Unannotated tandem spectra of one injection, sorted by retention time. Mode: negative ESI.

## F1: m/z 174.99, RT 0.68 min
130.89 100

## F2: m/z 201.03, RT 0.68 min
113.05 100
157.04 84
201.03 61

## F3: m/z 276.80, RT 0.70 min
126.90 100
276.80 60

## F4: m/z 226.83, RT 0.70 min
226.83 100

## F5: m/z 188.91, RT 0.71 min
126.90 100

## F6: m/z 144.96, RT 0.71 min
144.97 100

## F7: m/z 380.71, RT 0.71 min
126.91 100
380.71 12

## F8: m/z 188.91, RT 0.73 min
126.90 100

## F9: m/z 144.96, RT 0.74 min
144.96 100

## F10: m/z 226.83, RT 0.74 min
226.83 100

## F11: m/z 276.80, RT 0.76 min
126.91 100
276.80 34

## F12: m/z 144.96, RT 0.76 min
144.97 100

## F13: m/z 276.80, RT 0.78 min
126.91 100
276.80 44

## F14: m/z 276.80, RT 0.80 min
126.91 100
276.80 44

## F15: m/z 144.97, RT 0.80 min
144.97 100

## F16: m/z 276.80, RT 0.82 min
126.91 100
276.80 46

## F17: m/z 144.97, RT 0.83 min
144.97 100

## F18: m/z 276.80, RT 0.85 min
126.90 100
276.80 73

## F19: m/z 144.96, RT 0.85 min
144.97 100

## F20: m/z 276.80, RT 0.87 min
126.91 100
276.80 46

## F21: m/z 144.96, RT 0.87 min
144.97 100

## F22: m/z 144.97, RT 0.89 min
138.23 3
144.96 100

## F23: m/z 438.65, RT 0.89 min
126.90 5
311.75 100
313.74 24
438.65 30

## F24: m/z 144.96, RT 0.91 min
144.96 100

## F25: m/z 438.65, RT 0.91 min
126.90 5
311.75 100
313.74 30
438.65 36

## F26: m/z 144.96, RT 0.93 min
144.96 100

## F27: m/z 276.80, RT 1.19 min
126.90 100
276.80 44

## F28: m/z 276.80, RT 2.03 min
126.91 100
276.80 42

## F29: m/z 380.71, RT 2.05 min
126.91 100
380.71 11

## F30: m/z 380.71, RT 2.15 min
126.90 100
380.72 13

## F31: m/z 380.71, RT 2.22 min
126.91 100
380.72 14

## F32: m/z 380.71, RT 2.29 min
126.91 100
380.72 11

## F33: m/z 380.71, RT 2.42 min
126.91 100
380.71 13

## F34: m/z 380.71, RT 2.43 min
126.90 100
380.71 10

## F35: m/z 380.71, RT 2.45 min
126.90 100
380.71 12

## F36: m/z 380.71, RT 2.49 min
126.91 100
380.72 18

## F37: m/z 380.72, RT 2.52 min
126.91 100
380.71 13

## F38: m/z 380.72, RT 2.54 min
126.91 100
380.71 14

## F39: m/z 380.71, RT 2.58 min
126.91 100
380.71 13

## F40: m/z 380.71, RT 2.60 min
126.91 100
380.71 11

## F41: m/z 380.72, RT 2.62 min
126.91 100
380.71 14

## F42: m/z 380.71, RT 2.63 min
126.91 100
380.71 14

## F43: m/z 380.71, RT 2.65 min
126.91 100
380.72 7

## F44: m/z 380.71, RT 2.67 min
126.91 100
380.71 17

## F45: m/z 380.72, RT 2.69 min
126.91 100
380.71 14

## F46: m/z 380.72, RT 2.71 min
126.91 100
380.71 13

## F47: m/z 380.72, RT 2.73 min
126.91 100
380.71 16

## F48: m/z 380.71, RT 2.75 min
126.91 100
380.71 15

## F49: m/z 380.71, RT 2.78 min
126.90 100
380.71 16

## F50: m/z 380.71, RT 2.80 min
126.91 100
380.71 14

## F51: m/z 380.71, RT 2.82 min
126.91 100
380.72 14

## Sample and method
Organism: Asparagopsis taxiformis
MS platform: Bruker timsTOF
Time: Fall
Sampling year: 2022
Material: gametophyte thalli
Sample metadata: fractiontype: H'
Data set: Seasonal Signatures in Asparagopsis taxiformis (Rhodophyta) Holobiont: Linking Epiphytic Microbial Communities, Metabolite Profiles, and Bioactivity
